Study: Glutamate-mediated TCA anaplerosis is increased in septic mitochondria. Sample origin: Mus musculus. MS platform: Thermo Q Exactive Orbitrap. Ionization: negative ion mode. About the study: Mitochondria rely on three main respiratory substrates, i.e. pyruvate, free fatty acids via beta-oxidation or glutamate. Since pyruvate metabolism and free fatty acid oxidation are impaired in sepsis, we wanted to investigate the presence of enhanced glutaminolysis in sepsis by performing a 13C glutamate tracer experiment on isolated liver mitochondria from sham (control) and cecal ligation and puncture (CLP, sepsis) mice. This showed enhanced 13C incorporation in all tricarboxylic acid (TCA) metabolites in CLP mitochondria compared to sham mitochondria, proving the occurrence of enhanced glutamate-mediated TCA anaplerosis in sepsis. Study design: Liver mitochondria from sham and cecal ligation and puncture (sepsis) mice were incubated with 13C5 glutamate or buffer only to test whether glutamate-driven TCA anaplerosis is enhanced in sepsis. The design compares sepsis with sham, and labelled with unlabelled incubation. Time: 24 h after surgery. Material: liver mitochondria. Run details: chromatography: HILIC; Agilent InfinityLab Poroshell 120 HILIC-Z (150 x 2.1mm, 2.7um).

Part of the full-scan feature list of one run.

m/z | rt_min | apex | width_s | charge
521.069 | 14.02 | 3.1e5 | 18 | -
96.960 | 14.05 | 3.6e6 | 18 | -
159.103 | 14.05 | 2.2e6 | 73 | -
145.087 | 14.05 | 2.0e6 | 18 | -
189.065 | 14.05 | 1.7e6 | 2 | -
127.015 | 14.05 | 1.5e6 | 85 | -
131.035 | 14.05 | 6.2e5 | 29 | -
142.051 | 14.05 | 3.9e5 | 14 | -
272.058 | 14.05 | 3.1e5 | 8 | -
189.009 | 14.05 | 2.2e5 | 19 | -
228.197 | 14.06 | 1.1e6 | 45 | -
169.049 | 14.06 | 6.2e5 | 64 | -
148.044 | 14.06 | 2.3e5 | 9 | -
122.025 | 14.08 | 1.4e6 | 240 | -
437.188 | 14.08 | 3.1e5 | 17 | 1
163.004 | 14.08 | 2.5e5 | 9 | -
432.060 | 14.09 | 4.8e5 | 11 | 1
139.007 | 14.10 | 3.7e5 | 9 | -
151.063 | 14.10 | 2.9e5 | 8 | -
473.165 | 14.10 | 2.8e5 | 11 | 1
227.091 | 14.10 | 2.3e5 | 28 | -
96.960 | 14.11 | 4.0e6 | 6 | -
133.014 | 14.11 | 3.6e6 | 4 | -
344.183 | 14.11 | 4.8e5 | 11 | 1
133.014 | 14.15 | 4.6e6 | 2 | -
223.021 | 14.15 | 1.6e6 | 192 | -
433.057 | 14.16 | 1.2e6 | 13 | 1
455.038 | 14.16 | 2.3e5 | 11 | 1
119.017 | 14.18 | 2.6e5 | 9 | -
115.004 | 14.19 | 4.5e5 | 11 | -
137.028 | 14.20 | 4.2e6 | 10 | -
136.025 | 14.20 | 2.4e5 | 9 | -
96.960 | 14.21 | 3.9e6 | 7 | -
151.063 | 14.22 | 2.4e5 | 4 | -
96.960 | 14.23 | 3.9e6 | 2 | -
85.030 | 14.25 | 5.2e5 | 11 | -
129.020 | 14.26 | 1.3e6 | 9 | 1
127.002 | 14.26 | 9.4e5 | 196 | -
94.981 | 14.26 | 2.7e5 | 133 | -
161.046 | 14.26 | 2.6e5 | 98 | -
151.063 | 14.27 | 2.6e5 | 15 | -
96.960 | 14.29 | 4.5e6 | 4 | -
152.047 | 14.29 | 7.1e5 | 9 | -
330.204 | 14.29 | 3.3e5 | 12 | 1
279.099 | 14.30 | 5.4e6 | 11 | 1
185.044 | 14.30 | 8.8e5 | 180 | 1
147.030 | 14.30 | 5.4e5 | 15 | -
181.010 | 14.32 | 5.5e5 | 170 | -
305.024 | 14.34 | 5.2e5 | 191 | -
161.082 | 14.35 | 3.8e5 | 24 | -
316.189 | 14.37 | 4.5e5 | 11 | 1
119.035 | 14.37 | 2.8e5 | 5 | -
320.162 | 14.40 | 3.9e5 | 10 | 1
139.007 | 14.41 | 4.0e5 | 15 | -
246.982 | 14.41 | 3.3e5 | 66 | -
103.040 | 14.42 | 5.2e6 | 2 | -
330.168 | 14.46 | 3.7e5 | 12 | 1
307.131 | 14.47 | 2.6e5 | 11 | 1
119.035 | 14.48 | 2.6e5 | 3 | -
587.031 | 14.49 | 4.6e5 | 9 | 1
397.101 | 14.49 | 2.3e5 | 9 | 1
565.049 | 14.50 | 1.6e6 | 9 | 1
315.097 | 14.50 | 1.3e6 | 9 | 1
119.035 | 14.51 | 2.4e5 | 2 | -
261.089 | 14.53 | 1.2e6 | 9 | 1
301.081 | 14.54 | 1.0e6 | 9 | 1
164.072 | 14.54 | 4.0e5 | 9 | -
428.253 | 14.54 | 2.2e5 | 9 | 1
346.057 | 14.55 | 4.5e5 | 9 | -
151.063 | 14.55 | 2.7e5 | 5 | -
128.036 | 14.56 | 1.1e6 | 9 | -
193.074 | 14.56 | 1.1e6 | 8 | -
170.046 | 14.56 | 2.6e5 | 9 | -
102.056 | 14.56 | 2.3e5 | 12 | -
210.039 | 14.57 | 1.1e6 | 9 | 1
144.067 | 14.57 | 7.6e5 | 11 | 1
318.110 | 14.57 | 6.7e5 | 8 | 1
292.042 | 14.57 | 2.7e5 | 9 | -
606.075 | 14.58 | 1.5e6 | 8 | 1
302.152 | 14.58 | 1.1e6 | 12 | 1
315.133 | 14.58 | 9.9e5 | 11 | 1
375.155 | 14.58 | 6.8e5 | 11 | 1
344.220 | 14.58 | 3.7e5 | 19 | -
119.035 | 14.58 | 2.5e5 | 4 | -
628.057 | 14.59 | 2.5e5 | 9 | -
167.033 | 14.64 | 4.4e5 | 14 | -
145.051 | 14.65 | 7.5e5 | 16 | 1
160.080 | 14.73 | 2.3e5 | 9 | -
205.074 | 14.74 | 1.2e6 | 9 | 1
187.063 | 14.74 | 2.2e5 | 8 | -
150.031 | 14.76 | 2.9e6 | 9 | -
105.038 | 14.77 | 7.8e5 | 9 | -
254.017 | 14.77 | 2.3e5 | 9 | -
172.013 | 14.78 | 7.0e5 | 8 | -
488.238 | 14.78 | 2.7e5 | 9 | 1
298.132 | 14.79 | 9.5e5 | 11 | -
315.097 | 14.81 | 4.1e5 | 10 | 1
145.014 | 14.83 | 1.7e6 | 18 | 1
101.025 | 14.83 | 1.3e6 | 215 | 1
166.996 | 14.83 | 4.1e5 | 14 | -
267.082 | 14.89 | 2.4e5 | 20 | -
200.946 | 14.92 | 8.8e5 | 23 | -
131.072 | 14.92 | 8.8e5 | 12 | -
332.126 | 14.92 | 4.3e5 | 9 | 1
186.114 | 14.92 | 3.6e5 | 38 | -
119.035 | 14.92 | 2.8e5 | 8 | -
261.129 | 15.01 | 4.6e6 | 17 | 1
343.132 | 15.02 | 3.0e5 | 17 | 1
245.079 | 15.07 | 1.1e6 | 9 | 1
307.167 | 15.07 | 4.4e5 | 15 | 1
360.178 | 15.08 | 2.4e5 | 10 | 1
119.035 | 15.09 | 2.7e5 | 6 | -
103.040 | 15.10 | 4.5e6 | 2 | -
259.094 | 15.14 | 2.1e6 | 9 | 1
264.111 | 15.14 | 4.3e5 | 9 | -
260.874 | 15.17 | 3.2e5 | 33 | -
148.953 | 15.18 | 1.1e6 | 6 | -
178.964 | 15.19 | 4.9e5 | 37 | -
238.892 | 15.19 | 2.8e5 | 29 | -
200.946 | 15.19 | 1.2e6 | 25 | -
216.910 | 15.19 | 1.0e6 | 26 | -
98.956 | 15.19 | 9.2e5 | 31 | -
88.988 | 15.19 | 7.9e5 | 19 | -
118.942 | 15.19 | 5.3e5 | 30 | -
194.928 | 15.19 | 3.7e5 | 14 | -
282.949 | 15.19 | 3.5e5 | 66 | -
119.035 | 15.19 | 3.1e5 | 10 | -
336.860 | 15.19 | 2.9e5 | 22 | -
344.220 | 15.20 | 3.9e5 | 18 | -
314.209 | 15.22 | 2.2e5 | 15 | 1
214.182 | 15.24 | 3.2e6 | 247 | -
131.072 | 15.24 | 1.2e6 | 21 | 1
115.040 | 15.24 | 8.2e5 | 64 | 1
429.237 | 15.26 | 2.4e5 | 9 | -
382.102 | 15.27 | 7.5e5 | 8 | 1
148.953 | 15.29 | 3.9e6 | 9 | 1
205.036 | 15.29 | 2.4e5 | 20 | -
113.022 | 15.30 | 1.0e6 | 116 | -
345.144 | 15.30 | 8.0e5 | 14 | 1
372.215 | 15.30 | 2.2e5 | 17 | -
119.035 | 15.31 | 2.6e5 | 4 | -
366.147 | 15.31 | 2.5e5 | 8 | 1
99.007 | 15.33 | 4.0e5 | 169 | -
296.185 | 15.33 | 2.3e5 | 69 | -
332.126 | 15.36 | 1.5e6 | 9 | 1
354.108 | 15.36 | 2.5e5 | 8 | 1
265.084 | 15.37 | 1.2e6 | 9 | 1
318.110 | 15.42 | 9.3e5 | 9 | 1
103.040 | 15.48 | 5.4e6 | 6 | -
148.953 | 15.48 | 4.2e6 | 9 | -
119.035 | 15.48 | 2.4e5 | 5 | -
159.067 | 15.49 | 3.7e5 | 16 | -
280.160 | 15.51 | 1.3e6 | 34 | -
357.090 | 15.51 | 1.1e6 | 11 | 1
558.066 | 15.54 | 1.9e6 | 9 | 1
580.048 | 15.54 | 4.4e5 | 9 | -
379.137 | 15.60 | 1.5e6 | 9 | 1
462.033 | 15.62 | 1.4e6 | 13 | 1
560.001 | 15.62 | 3.6e5 | 13 | -
538.019 | 15.63 | 4.0e5 | 13 | 1
177.041 | 15.64 | 4.6e5 | 23 | -
103.040 | 15.65 | 5.4e6 | 10 | -
145.087 | 15.65 | 3.3e6 | 13 | -
119.035 | 15.65 | 2.6e5 | 14 | -
175.098 | 15.68 | 1.8e6 | 9 | -
103.040 | 15.72 | 4.9e6 | 2 | -
201.026 | 15.72 | 1.3e6 | 226 | -
283.029 | 15.72 | 2.5e5 | 202 | -
224.130 | 15.72 | 2.1e5 | 37 | 1
145.087 | 15.74 | 4.3e6 | 4 | -
96.960 | 15.76 | 5.0e6 | 12 | -
175.098 | 15.78 | 2.9e6 | 6 | -
173.082 | 15.79 | 1.1e6 | 40 | -
129.092 | 15.79 | 1.1e6 | 16 | 1
103.040 | 15.80 | 4.5e6 | 2 | -
255.086 | 15.82 | 2.8e5 | 18 | -
263.013 | 15.82 | 2.7e5 | 123 | -
162.894 | 15.86 | 4.6e5 | 24 | -
338.130 | 15.86 | 3.9e5 | 10 | -
333.113 | 15.87 | 1.4e6 | 11 | 1
164.889 | 15.88 | 2.2e5 | 24 | -
134.047 | 15.90 | 9.6e5 | 174 | -
160.893 | 15.90 | 3.3e5 | 23 | -
159.894 | 15.90 | 3.0e5 | 24 | -
119.035 | 15.90 | 2.8e5 | 2 | -
314.209 | 15.90 | 2.8e5 | 10 | -
156.895 | 15.91 | 2.7e5 | 24 | -
119.035 | 15.96 | 2.5e5 | 5 | -
300.194 | 15.98 | 3.0e5 | 10 | 1
87.045 | 15.99 | 5.1e6 | 2 | -
161.082 | 16.02 | 3.7e5 | 26 | -
472.279 | 16.02 | 2.6e5 | 9 | 1
175.098 | 16.06 | 3.5e6 | 15 | 1
371.231 | 16.07 | 3.0e5 | 12 | 1
119.035 | 16.08 | 2.5e5 | 10 | -
328.225 | 16.17 | 3.2e5 | 17 | -
141.092 | 16.17 | 3.2e5 | 234 | -
366.147 | 16.22 | 3.0e5 | 11 | 1
119.035 | 16.22 | 2.7e5 | 4 | -
87.045 | 16.29 | 5.3e6 | 5 | -
103.040 | 16.30 | 5.1e6 | 5 | -
146.091 | 16.30 | 1.3e6 | 20 | 1
73.030 | 16.30 | 8.8e5 | 44 | -
119.035 | 16.30 | 2.7e5 | 5 | -
227.091 | 16.32 | 2.8e6 | 20 | 1
309.094 | 16.33 | 3.4e5 | 20 | 1
87.045 | 16.37 | 5.3e6 | 4 | -
173.010 | 16.37 | 7.2e5 | 10 | 1
87.045 | 16.38 | 5.4e6 | 6 | -
129.020 | 16.41 | 4.5e5 | 13 | -
138.020 | 16.42 | 3.0e5 | 19 | -
119.035 | 16.42 | 2.5e5 | 10 | -
302.152 | 16.43 | 4.4e5 | 11 | 1
143.035 | 16.43 | 2.2e5 | 9 | -
191.020 | 16.44 | 2.4e6 | 14 | 1
111.009 | 16.44 | 4.1e5 | 17 | -
87.045 | 16.45 | 5.3e6 | 7 | -
103.040 | 16.45 | 4.6e6 | 4 | -
243.136 | 16.47 | 1.5e6 | 12 | 1
103.040 | 16.50 | 4.6e6 | 12 | -
182.046 | 16.51 | 2.3e5 | 11 | -
119.035 | 16.52 | 2.3e5 | 2 | -
257.152 | 16.53 | 2.2e5 | 12 | -
87.045 | 16.54 | 4.4e6 | 4 | -
87.045 | 16.58 | 5.2e6 | 3 | -
119.035 | 16.58 | 2.4e5 | 8 | -
368.243 | 16.60 | 3.3e5 | 26 | 1
286.240 | 16.61 | 4.7e6 | 28 | -
314.209 | 16.61 | 3.5e5 | 20 | 1
287.243 | 16.65 | 8.4e5 | 27 | -
300.194 | 16.65 | 4.5e5 | 14 | 1
87.045 | 16.68 | 4.5e6 | 2 | -
103.040 | 16.68 | 3.4e6 | 2 | -
409.139 | 16.68 | 2.5e5 | 11 | 1
327.136 | 16.69 | 1.9e6 | 22 | 1
157.087 | 16.72 | 4.9e5 | 243 | -
119.035 | 16.77 | 2.6e5 | 14 | -
87.045 | 16.80 | 5.4e6 | 7 | -
159.103 | 16.81 | 3.4e6 | 42 | -
103.040 | 16.88 | 4.6e6 | 2 | -
145.087 | 16.88 | 2.3e6 | 5 | -
159.103 | 16.89 | 3.7e6 | 4 | -
191.020 | 16.89 | 7.0e5 | 11 | 1
602.317 | 16.90 | 2.5e5 | 10 | 1
103.040 | 16.93 | 3.9e6 | 2 | -
129.056 | 16.93 | 4.7e5 | 51 | -
159.103 | 16.96 | 3.9e6 | 5 | -
87.045 | 16.97 | 4.8e6 | 2 | -
103.040 | 17.00 | 3.8e6 | 4 | -
103.040 | 17.04 | 4.5e6 | 8 | -
145.087 | 17.04 | 2.3e6 | 23 | -
121.030 | 17.04 | 2.2e6 | 28 | 1
111.082 | 17.04 | 1.2e6 | 29 | 1
172.098 | 17.04 | 1.0e6 | 41 | 1
155.072 | 17.04 | 4.8e5 | 39 | -
87.045 | 17.06 | 5.0e6 | 4 | -
119.035 | 17.08 | 2.4e5 | 14 | -
127.077 | 17.12 | 3.0e5 | 41 | -
119.035 | 17.15 | 2.2e5 | 3 | -
325.175 | 17.19 | 7.4e5 | 16 | 1
199.182 | 17.20 | 2.7e5 | 13 | 1
87.045 | 17.21 | 5.1e6 | 2 | -
119.035 | 17.21 | 2.2e5 | 10 | -
87.045 | 17.26 | 5.3e6 | 10 | -
320.162 | 17.26 | 3.6e5 | 11 | -
334.124 | 17.27 | 2.7e5 | 11 | 1
103.040 | 17.34 | 3.6e6 | 3 | -
110.976 | 17.35 | 1.2e6 | 230 | -
423.172 | 17.37 | 2.3e5 | 11 | -
103.040 | 17.40 | 3.2e6 | 2 | -
385.247 | 17.40 | 4.2e5 | 14 | -
213.079 | 17.42 | 7.7e5 | 580 | 1
142.124 | 17.46 | 6.5e5 | 88 | -
119.035 | 17.46 | 2.8e5 | 13 | -
103.040 | 17.52 | 2.8e6 | 3 | -
119.035 | 17.61 | 2.1e5 | 8 | -
103.040 | 17.69 | 3.1e6 | 4 | -
119.035 | 17.74 | 2.3e5 | 4 | -
103.040 | 17.75 | 3.3e6 | 2 | -
288.182 | 17.75 | 2.6e5 | 85 | -
110.976 | 17.79 | 1.3e6 | 24 | -
145.087 | 17.79 | 1.2e6 | 2 | -
159.106 | 17.79 | 6.5e5 | 8 | -
119.035 | 17.79 | 3.0e5 | 13 | -
323.110 | 17.80 | 9.6e5 | 38 | -
285.133 | 17.81 | 3.0e5 | 18 | 1
94.030 | 17.83 | 8.1e5 | 2 | -
341.195 | 17.84 | 2.7e6 | 12 | -
116.929 | 17.86 | 4.7e5 | 15 | -
103.040 | 17.88 | 3.4e6 | 9 | -
134.047 | 17.95 | 8.6e5 | 19 | -
94.030 | 17.97 | 8.8e5 | 15 | -
295.113 | 18.04 | 1.3e6 | 10 | 1
161.107 | 18.10 | 7.0e5 | 38 | -
319.213 | 18.12 | 7.5e5 | 16 | 1
286.239 | 18.13 | 2.4e6 | 45 | 1
115.921 | 18.14 | 5.2e5 | 6 | -
423.199 | 18.14 | 5.0e5 | 16 | -
342.199 | 18.14 | 4.8e5 | 13 | 1
94.030 | 18.15 | 8.1e5 | 4 | -
103.040 | 18.20 | 3.3e6 | 18 | -
145.087 | 18.20 | 2.5e6 | 16 | -
134.047 | 18.20 | 7.9e5 | 4 | -
119.035 | 18.20 | 2.1e5 | 10 | -
316.167 | 18.24 | 2.2e5 | 11 | 1
145.087 | 18.26 | 3.4e6 | 4 | -
94.030 | 18.26 | 7.6e5 | 4 | -
159.100 | 18.31 | 3.9e5 | 8 | -
103.040 | 18.32 | 3.2e6 | 6 | -
103.040 | 18.37 | 3.0e6 | 2 | -
103.040 | 18.40 | 3.7e6 | 8 | -
159.107 | 18.44 | 2.9e5 | 8 | -
119.035 | 18.47 | 2.3e5 | 7 | -
103.040 | 18.53 | 3.9e6 | 6 | -
174.060 | 18.53 | 4.2e5 | 9 | -
119.035 | 18.53 | 2.5e5 | 9 | -
344.220 | 18.54 | 3.4e5 | 11 | 1
295.113 | 18.55 | 9.1e5 | 10 | 1
316.167 | 18.58 | 5.4e5 | 11 | 1
227.091 | 18.67 | 1.0e6 | 22 | 1
263.141 | 18.71 | 2.5e6 | 9 | 1
324.114 | 18.74 | 2.7e5 | 12 | -
319.098 | 18.75 | 2.4e5 | 11 | -
277.120 | 18.77 | 2.1e5 | 13 | 1
103.040 | 18.78 | 4.3e6 | 3 | -
165.020 | 18.78 | 1.3e6 | 14 | -
119.035 | 18.79 | 2.4e5 | 8 | -
226.055 | 18.83 | 3.1e5 | 221 | -
419.231 | 18.86 | 2.3e5 | 10 | -
372.215 | 18.94 | 3.8e5 | 11 | 1
344.220 | 18.96 | 3.3e5 | 14 | 1
371.231 | 18.96 | 2.9e5 | 10 | 1
399.263 | 18.96 | 2.3e5 | 10 | 1
174.114 | 18.99 | 4.9e5 | 69 | -
119.035 | 18.99 | 2.2e5 | 11 | -
103.040 | 19.00 | 4.2e6 | 4 | -
103.040 | 19.02 | 4.2e6 | 2 | -
394.247 | 19.03 | 2.6e5 | 15 | 1
150.002 | 19.12 | 5.6e5 | 55 | -
441.163 | 19.15 | 2.5e5 | 9 | 1
359.160 | 19.16 | 1.5e6 | 9 | 1
316.167 | 19.17 | 2.1e6 | 8 | 1
362.209 | 19.18 | 2.7e5 | 25 | -
354.241 | 19.18 | 2.5e5 | 9 | -
398.171 | 19.19 | 2.7e5 | 8 | 1
103.040 | 19.20 | 5.0e6 | 6 | -
358.235 | 19.21 | 3.4e5 | 16 | -
119.035 | 19.21 | 2.7e5 | 14 | -
328.225 | 19.26 | 2.9e5 | 15 | 1
342.240 | 19.29 | 9.8e5 | 11 | 1
175.098 | 19.31 | 2.9e6 | 24 | 1
378.204 | 19.33 | 4.1e5 | 14 | 1
131.072 | 19.34 | 2.4e5 | 41 | -
348.194 | 19.34 | 2.4e5 | 11 | -
374.213 | 19.36 | 5.3e5 | 10 | 1
345.277 | 19.36 | 2.7e5 | 11 | 1
113.022 | 19.37 | 6.5e5 | 53 | -
241.193 | 19.37 | 4.1e5 | 7 | 1
356.256 | 19.37 | 3.3e5 | 8 | 1
285.256 | 19.37 | 2.3e5 | 10 | 1
359.160 | 19.38 | 1.2e6 | 9 | 1
388.229 | 19.38 | 4.1e5 | 8 | 1
181.010 | 19.38 | 3.5e5 | 74 | -
415.319 | 19.38 | 3.4e5 | 8 | 1
246.982 | 19.38 | 2.5e5 | 44 | -
99.007 | 19.38 | 2.2e5 | 53 | -
227.177 | 19.39 | 3.5e5 | 9 | 1
330.183 | 19.39 | 3.5e5 | 9 | 1
441.163 | 19.39 | 2.9e5 | 10 | 1
94.030 | 19.41 | 1.1e6 | 397 | -
223.021 | 19.42 | 3.1e6 | 81 | 1
345.016 | 19.42 | 6.7e5 | 16 | 1
263.013 | 19.42 | 5.6e5 | 21 | -
350.152 | 19.42 | 4.3e5 | 17 | -
469.031 | 19.42 | 3.0e5 | 14 | -
209.005 | 19.42 | 2.9e5 | 39 | -
427.020 | 19.42 | 2.5e5 | 15 | -
305.024 | 19.43 | 2.3e6 | 56 | 1
387.027 | 19.43 | 1.1e6 | 42 | 1
169.049 | 19.43 | 5.1e5 | 128 | -
229.057 | 19.43 | 3.5e5 | 18 | -
291.008 | 19.43 | 2.4e5 | 49 | -
127.002 | 19.44 | 1.6e6 | 119 | 1
134.047 | 19.44 | 1.1e6 | 733 | -
126.905 | 19.44 | 5.2e5 | 186 | -
187.010 | 19.44 | 5.2e5 | 15 | -
156.991 | 19.44 | 2.7e5 | 37 | -
127.015 | 19.45 | 1.7e6 | 316 | -
241.070 | 19.45 | 2.3e5 | 14 | -
203.030 | 19.45 | 2.3e5 | 15 | -
327.056 | 19.45 | 2.1e5 | 15 | -
283.029 | 19.46 | 2.7e6 | 15 | 1
365.033 | 19.46 | 1.4e6 | 14 | 1
447.036 | 19.46 | 5.4e5 | 13 | 1
203.024 | 19.47 | 1.6e6 | 18 | 1
301.115 | 19.47 | 2.5e5 | 17 | -
269.014 | 19.48 | 2.2e5 | 14 | -
715.399 | 19.49 | 3.8e5 | 11 | 1
202.027 | 19.50 | 1.3e6 | 18 | -
285.027 | 19.50 | 3.9e5 | 15 | -
